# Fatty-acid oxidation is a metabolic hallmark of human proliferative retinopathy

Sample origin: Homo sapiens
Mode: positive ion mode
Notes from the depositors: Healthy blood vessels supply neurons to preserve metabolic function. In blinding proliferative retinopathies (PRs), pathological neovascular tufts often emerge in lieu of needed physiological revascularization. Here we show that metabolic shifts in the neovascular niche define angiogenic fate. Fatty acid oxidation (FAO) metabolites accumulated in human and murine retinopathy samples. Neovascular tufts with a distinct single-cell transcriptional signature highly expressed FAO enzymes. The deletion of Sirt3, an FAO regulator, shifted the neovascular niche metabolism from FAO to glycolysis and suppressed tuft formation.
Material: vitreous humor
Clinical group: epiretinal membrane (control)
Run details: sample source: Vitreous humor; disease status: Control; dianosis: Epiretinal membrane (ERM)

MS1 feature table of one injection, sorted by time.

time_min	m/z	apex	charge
3.28	128.071	1.2e5	-
3.32	174.136	1.8e5	-
3.32	88.039	1.1e5	-
3.33	85.076	4.2e5	-
3.33	123.080	2.8e5	-
3.34	259.219	1.1e5	1
3.34	224.091	8.6e4	-
3.35	366.067	7.6e5	-
3.35	542.099	3.7e5	-
3.35	130.086	3.6e5	1
3.35	384.077	2.6e5	-
3.36	123.080	1.3e5	-
3.37	152.065	2.1e5	-
3.40	166.086	8.7e4	-
3.43	143.959	1.2e5	-
3.43	182.081	9.9e4	-
3.43	214.084	8.9e4	-
3.44	366.067	1.5e6	1
3.44	542.099	5.9e5	-
3.44	111.020	3.7e5	-
3.44	384.077	2.9e5	-
3.44	540.083	2.2e5	-
3.44	141.983	8.9e4	-
3.44	396.114	8.5e4	-
3.44	120.081	7.9e4	-
3.45	99.512	1.2e5	-
3.47	139.988	2.4e5	-
3.48	85.076	2.4e5	-
3.48	167.056	1.3e5	-
3.48	214.085	7.8e4	-
3.49	112.018	1.5e5	-
3.49	289.229	8.2e4	-
3.49	140.996	1.3e5	-
3.51	144.066	5.3e5	-
3.51	238.107	3.4e5	-
3.51	203.036	2.8e5	-
3.51	192.069	1.2e5	-
3.51	308.078	1.2e5	-
3.52	254.102	3.0e5	-
3.52	146.081	2.2e5	-
3.52	186.981	1.7e5	-
3.53	184.986	4.8e5	-
3.53	192.102	1.4e5	-
3.53	190.053	1.3e5	-
3.53	116.045	1.1e5	-
3.54	275.057	1.1e6	1
3.54	86.060	5.8e5	-
3.54	292.083	2.6e5	1
3.55	208.064	5.4e5	1
3.55	266.104	4.1e5	-
3.55	274.061	2.4e5	1
3.55	341.305	8.9e4	-
3.57	542.099	7.3e5	-
3.57	150.068	6.9e5	-
3.57	384.077	4.0e5	-
3.57	123.080	1.1e5	-
3.58	399.022	1.6e5	-
3.58	265.108	9.7e4	-
3.59	345.110	2.7e5	1
3.59	229.172	8.8e4	-
3.61	159.051	1.5e5	-
3.62	208.097	1.1e5	-
3.63	368.082	1.5e6	1
3.63	542.099	2.1e5	-
3.64	74.060	8.6e5	-
3.64	114.055	2.2e5	-
3.65	114.091	1.4e6	1
3.65	366.067	8.2e5	1
3.65	384.077	2.2e5	-
3.65	156.077	1.6e5	-
3.65	123.080	1.1e5	-
3.66	133.049	4.3e5	-
3.66	482.405	1.5e5	-
3.68	263.076	2.7e5	1
3.68	211.071	2.7e5	-
3.68	245.066	1.1e5	-
3.68	324.146	9.9e4	-
3.69	229.082	5.4e5	-
3.69	181.061	1.0e5	-
3.70	157.061	2.1e5	-
3.70	172.097	7.8e4	-
3.71	167.056	1.5e5	-
3.72	197.128	2.1e5	1
3.72	208.099	9.3e4	-
3.77	368.082	1.4e6	1
3.77	366.067	1.2e6	1
3.77	542.099	2.7e5	-
3.77	384.077	2.1e5	-
3.77	540.083	1.5e5	-
3.78	217.107	5.5e5	-
3.81	217.107	4.9e5	-
3.82	153.041	5.2e5	-
3.82	116.071	2.0e5	-
3.82	129.066	1.6e5	-
3.84	245.983	1.1e5	-
3.86	347.087	3.8e5	-
3.87	151.096	6.8e5	-
3.87	200.988	3.3e5	-
3.87	296.115	2.3e5	1
3.88	366.067	7.8e5	-
3.88	384.077	3.0e5	-
3.88	542.099	2.4e5	-
3.89	90.055	7.7e5	-
3.89	132.065	3.9e5	-
3.89	144.065	1.3e5	-
3.89	162.076	1.2e5	-
3.90	197.988	4.3e5	-
3.90	169.097	2.3e5	-
3.90	302.071	1.3e5	-
3.91	228.983	1.2e5	-
3.92	224.066	8.5e4	-
3.93	241.093	2.9e5	1
3.93	170.970	2.4e5	-
3.93	512.416	8.6e4	-
3.96	214.092	3.6e5	-
3.96	206.139	1.3e5	-
3.96	540.447	9.9e4	-
3.98	89.060	6.8e5	-
3.99	185.128	1.7e5	-
3.99	168.123	1.5e5	-
4.03	366.067	7.7e5	-
4.03	133.086	2.4e5	-
4.03	130.086	2.4e5	-
4.03	173.078	2.1e5	-
4.03	244.957	1.0e5	-
4.03	213.098	1.0e5	-
4.04	147.065	1.1e5	-
4.04	341.997	4.0e5	-
4.05	151.168	6.7e5	1
4.05	258.054	2.5e5	1
4.05	250.093	1.6e5	-
4.05	288.950	1.5e5	-
4.05	174.957	1.0e5	-
4.08	368.082	8.9e5	1
4.08	257.955	1.2e5	-
4.09	401.964	1.1e5	-
4.09	260.955	1.1e5	-
4.10	245.082	9.8e4	-
4.11	245.070	9.1e4	-
4.11	214.084	8.7e4	-
4.12	419.975	2.0e5	-
4.12	205.928	1.4e5	-
4.13	217.107	5.3e5	-
4.13	139.050	3.2e5	-
4.13	199.108	2.1e5	-
4.13	264.020	1.2e5	-
4.13	584.473	1.0e5	-
4.13	209.052	8.4e4	-
4.13	323.987	8.3e4	-
4.13	260.096	8.2e4	-
4.14	210.053	8.6e4	-
4.15	121.040	1.9e5	-
4.15	179.041	1.4e5	-
4.15	213.052	1.1e5	-
4.15	342.044	1.1e5	-
4.16	180.048	2.5e5	-
4.16	444.057	1.5e5	-
4.16	213.983	9.2e4	-
4.17	115.050	2.3e5	-
4.17	246.074	1.1e5	-
4.17	151.050	8.5e4	-
4.18	210.059	1.2e6	1
4.18	125.035	4.1e5	-
4.18	133.061	1.1e5	-
4.18	245.071	1.0e5	-
4.18	223.071	4.2e5	-
4.18	340.047	2.6e5	-
4.18	209.061	8.6e4	-
4.19	193.061	1.6e5	-
4.20	368.082	9.3e5	1
4.20	366.066	8.0e5	-
4.20	227.212	7.6e5	-
4.20	118.086	5.3e5	-
4.20	227.066	4.4e5	-
4.20	116.071	2.4e5	-
4.20	167.045	1.9e5	-
4.20	247.081	1.8e5	-
4.20	384.077	1.4e5	-
4.20	109.022	8.7e4	-
4.21	259.092	7.3e5	-
4.21	570.457	1.9e5	-
4.21	210.185	1.2e5	-
4.21	125.090	8.9e4	-
4.22	267.059	8.9e5	1
4.22	338.050	2.8e5	-
4.22	446.054	1.8e5	-
4.22	336.053	1.7e5	-
4.22	203.156	1.5e5	-
4.22	177.043	1.3e5	-
4.22	285.047	1.1e5	-
4.22	442.059	8.4e4	-
4.23	246.080	1.6e6	-
4.23	191.045	6.9e5	-
4.23	270.218	5.0e5	1
4.23	556.442	8.2e4	-
4.24	144.065	1.4e6	1
4.24	204.087	5.9e5	-
4.24	158.081	2.3e5	-
4.24	526.431	1.7e5	-
4.24	214.084	1.2e5	-
4.25	228.215	9.3e4	-
4.25	280.120	2.2e5	-
4.25	655.315	1.2e5	1
4.25	448.051	1.1e5	-
4.26	286.076	3.3e5	-
4.26	203.931	2.4e5	-
4.26	375.041	9.4e4	-
4.26	628.499	9.1e4	-
4.27	399.347	8.8e4	-
4.27	600.468	8.0e4	-
4.28	614.484	1.7e5	-
4.28	297.064	1.2e5	-
4.28	201.123	9.3e4	-
4.29	261.198	1.7e5	-
4.29	285.080	9.7e4	-
4.30	368.082	1.6e6	1
4.30	384.077	3.3e5	-
4.30	287.107	8.9e4	-
4.30	110.522	8.4e4	-
4.31	184.046	1.4e5	-
4.31	191.017	1.1e5	-
4.31	112.050	8.4e5	-
4.31	217.107	5.0e5	-
4.31	279.053	2.0e5	-
4.31	314.090	1.7e5	-
4.31	214.084	1.7e5	-
4.31	129.055	1.4e5	-
4.31	225.042	8.9e4	-
4.32	126.091	1.7e5	-
4.32	147.011	1.6e5	-
4.32	224.988	1.0e5	-
4.32	185.030	8.5e4	-
4.33	195.123	1.0e6	1
4.33	286.103	5.9e5	-
4.33	210.062	5.9e5	1
4.33	534.182	4.0e5	1
4.33	392.067	3.2e5	-
4.33	207.032	1.2e5	-
4.33	338.057	7.9e4	-
4.33	189.021	7.8e4	-
4.34	195.113	1.3e6	1
4.34	127.039	1.2e6	-
4.34	170.032	4.4e5	-
4.34	144.102	4.2e5	-
4.34	386.111	8.8e4	-
4.35	141.041	2.9e5	-
4.35	169.039	2.4e5	-
4.35	260.080	1.2e5	-
4.36	415.211	7.6e5	1
4.36	138.055	2.3e5	-
4.36	460.269	1.8e5	-
4.36	133.086	1.4e5	-
4.37	141.000	1.5e6	-
4.37	295.048	8.7e4	-
4.38	368.082	9.1e5	-
4.38	356.119	2.0e5	-
4.38	277.037	1.0e5	-
4.38	77.039	7.8e4	-
4.39	154.069	7.4e5	-
4.39	104.071	1.3e5	-
4.39	110.522	7.9e4	-
4.41	205.016	3.2e5	-
4.41	120.995	1.5e5	-
4.41	200.143	1.2e5	-
4.41	402.106	1.0e5	-
4.41	672.525	8.4e4	-
4.41	264.983	8.4e4	-
4.42	368.082	9.3e5	1
4.42	214.085	1.7e5	-
4.42	175.006	1.3e5	-
4.42	258.064	1.3e5	-
4.42	372.114	1.2e5	-
4.42	408.062	1.2e5	-
4.42	282.994	1.1e5	-
4.42	542.098	1.0e5	-
4.42	396.114	9.4e4	-
4.42	132.102	8.5e4	-
4.44	145.049	1.5e6	-
4.44	214.095	2.0e5	-
4.44	658.510	1.2e5	-
4.45	366.067	1.3e6	-
4.45	302.071	2.0e5	-
4.48	235.056	1.9e5	-
4.48	174.040	1.5e5	-
4.48	206.190	1.0e5	-
4.48	201.991	8.7e4	-
4.49	185.092	9.1e4	-
4.50	74.024	4.2e5	-
4.50	191.962	1.3e5	-
4.50	274.122	1.1e5	-
4.51	190.071	1.4e6	-
4.51	116.034	1.1e6	1
4.51	550.629	8.4e5	1
4.51	199.082	1.2e5	-
4.51	121.072	9.3e4	-
4.51	89.043	7.9e4	-
4.52	522.597	2.4e5	1
4.52	162.112	1.1e5	-
4.52	70.029	3.5e5	-
4.53	148.060	4.8e5	-
4.53	214.084	1.7e5	-
4.53	220.081	1.6e5	-
4.53	199.168	1.5e5	-
4.53	242.126	1.4e5	-
4.53	101.023	8.2e4	-
4.54	172.060	7.7e5	-
4.54	99.044	5.3e5	-
4.54	273.169	4.3e5	1
4.54	80.948	2.4e5	-
4.54	302.071	2.0e5	-
4.54	254.033	1.5e5	-
4.54	341.997	1.5e5	-
4.54	102.055	9.7e4	-
4.54	494.566	8.2e4	-
4.54	198.037	8.2e4	-
4.54	186.136	8.1e4	-
4.55	245.174	1.8e5	-
4.55	588.477	9.0e4	-
4.55	236.022	8.3e4	-
4.56	175.060	1.7e5	-
4.57	86.032	1.9e5	-
4.57	142.061	1.4e5	-
4.58	210.097	2.9e5	-
4.58	228.108	9.1e4	-
4.58	419.975	8.8e4	-
4.59	180.087	1.5e6	-
4.59	129.055	1.9e5	-
4.59	115.039	1.9e5	-
4.59	225.169	1.3e5	-
4.59	198.076	1.2e5	-
4.59	368.082	8.5e5	-
4.59	235.056	7.2e5	-
4.59	174.040	6.6e5	-
4.59	415.212	3.6e5	-
4.59	333.334	3.1e5	-
4.59	326.378	3.0e5	1
4.59	157.050	2.9e5	-
4.59	84.044	2.7e5	-
4.59	168.066	2.5e5	-
4.59	372.114	1.9e5	-
4.59	151.168	1.8e5	-
4.59	128.042	1.5e5	-
4.59	220.206	1.2e5	-
4.59	114.066	1.2e5	-
4.59	655.316	9.9e4	-
4.61	376.267	3.3e5	1
4.61	360.362	3.2e5	1
4.62	72.081	1.4e5	-
4.62	254.190	1.1e5	-
4.62	185.965	8.3e4	-
4.62	393.050	8.0e4	-
4.63	332.331	1.4e6	-
4.63	146.980	8.4e5	-
4.63	304.300	7.8e5	1
4.63	298.347	4.3e5	1
4.63	248.092	2.5e5	-
4.63	270.316	2.5e5	1
4.64	141.110	3.6e5	-
4.64	122.096	1.0e5	-
4.64	295.048	9.5e4	-
4.64	340.394	8.9e4	-
4.65	163.060	9.0e5	-
4.65	282.994	2.2e5	-
4.65	129.066	1.8e5	-
4.65	130.162	1.5e5	-
4.65	264.983	1.4e5	-
4.65	146.053	1.3e5	-
4.65	75.100	1.1e5	-
4.65	82.945	9.8e4	-
4.65	91.054	9.3e4	-
4.65	234.222	9.2e4	-
4.66	262.180	1.0e6	1
4.66	331.093	2.8e5	1
4.66	147.076	1.7e5	-
4.66	256.263	1.3e5	-
4.66	156.984	1.1e5	-
4.66	136.076	1.0e5	-
4.66	115.957	9.2e4	-
4.66	102.128	8.8e4	-
4.66	186.222	1.0e6	1
4.66	214.253	2.4e5	-
4.66	242.284	2.1e5	1
4.66	288.290	2.0e5	-
4.66	76.039	1.1e5	-
4.66	200.237	1.0e5	-
4.66	206.190	8.3e4	-
4.66	197.989	8.0e4	-
4.67	230.248	6.4e5	1
4.67	99.080	6.1e5	-
4.67	368.425	4.3e5	1
4.67	320.204	3.5e5	-
4.67	258.279	2.5e5	1
4.67	251.047	2.5e5	-
4.67	271.146	2.2e5	-
4.67	312.362	2.1e5	-
4.67	157.170	1.6e5	-
4.67	104.107	1.6e5	-
4.67	336.041	1.6e5	-
4.67	284.331	1.4e5	-
4.67	244.264	1.2e5	-
